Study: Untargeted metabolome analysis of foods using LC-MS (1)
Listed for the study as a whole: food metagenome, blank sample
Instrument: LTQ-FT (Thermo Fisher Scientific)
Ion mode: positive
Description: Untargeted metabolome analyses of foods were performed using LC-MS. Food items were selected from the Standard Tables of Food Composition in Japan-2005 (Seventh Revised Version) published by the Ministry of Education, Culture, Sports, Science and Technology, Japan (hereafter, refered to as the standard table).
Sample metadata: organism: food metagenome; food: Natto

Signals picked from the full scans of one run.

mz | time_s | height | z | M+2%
456.281 | 1717 | 1.7e7 | 1 | 4
575.303 | 1717 | 1.4e7 | 1 | 5
387.223 | 1725 | 3.2e6 | 1 | -
662.336 | 1737 | 2.2e6 | 1 | -
836.377 | 1741 | 1.8e6 | 1 | -
505.276 | 1752 | 2.3e6 | 1 | -
398.239 | 1756 | 6.7e6 | 2 | -
231.170 | 1756 | 5.6e6 | 1 | -
795.471 | 1756 | 4.0e6 | - | -
261.144 | 1764 | 5.8e6 | 1 | -
380.194 | 1768 | 3.2e6 | 2 | -
759.380 | 1768 | 3.1e6 | 1 | -
429.234 | 1772 | 5.1e6 | 1 | -
590.254 | 1772 | 1.5e6 | 1 | -
488.271 | 1776 | 2.3e6 | 1 | -
280.176 | 1776 | 1.7e6 | - | -
744.338 | 1780 | 1.4e6 | 1 | -
350.171 | 1784 | 2.5e6 | - | -
577.806 | 1788 | 9.5e6 | 2 | -
476.232 | 1788 | 1.4e6 | - | -
373.244 | 1800 | 3.4e6 | 1 | -
468.282 | 1804 | 3.1e6 | 1 | -
240.152 | 1804 | 2.2e6 | - | -
479.297 | 1804 | 1.6e6 | - | -
513.777 | 1812 | 4.4e6 | 2 | -
558.277 | 1812 | 3.9e6 | 1 | -
697.303 | 1812 | 2.1e6 | 1 | -
527.319 | 1812 | 1.5e6 | - | -
490.241 | 1812 | 1.4e6 | - | -
520.292 | 1812 | 1.4e6 | 2 | -
336.155 | 1812 | 1.3e6 | 1 | -
433.192 | 1816 | 2.4e6 | 1 | -
576.287 | 1816 | 1.5e6 | - | -
769.408 | 1820 | 1.4e7 | 1 | 10
634.319 | 1820 | 5.6e6 | 1 | -
908.447 | 1832 | 2.1e6 | 1 | 16
318.166 | 1832 | 1.6e6 | - | -
348.176 | 1836 | 4.0e6 | 1 | -
678.276 | 1836 | 1.5e6 | 1 | -
543.277 | 1840 | 2.7e6 | 1 | 11
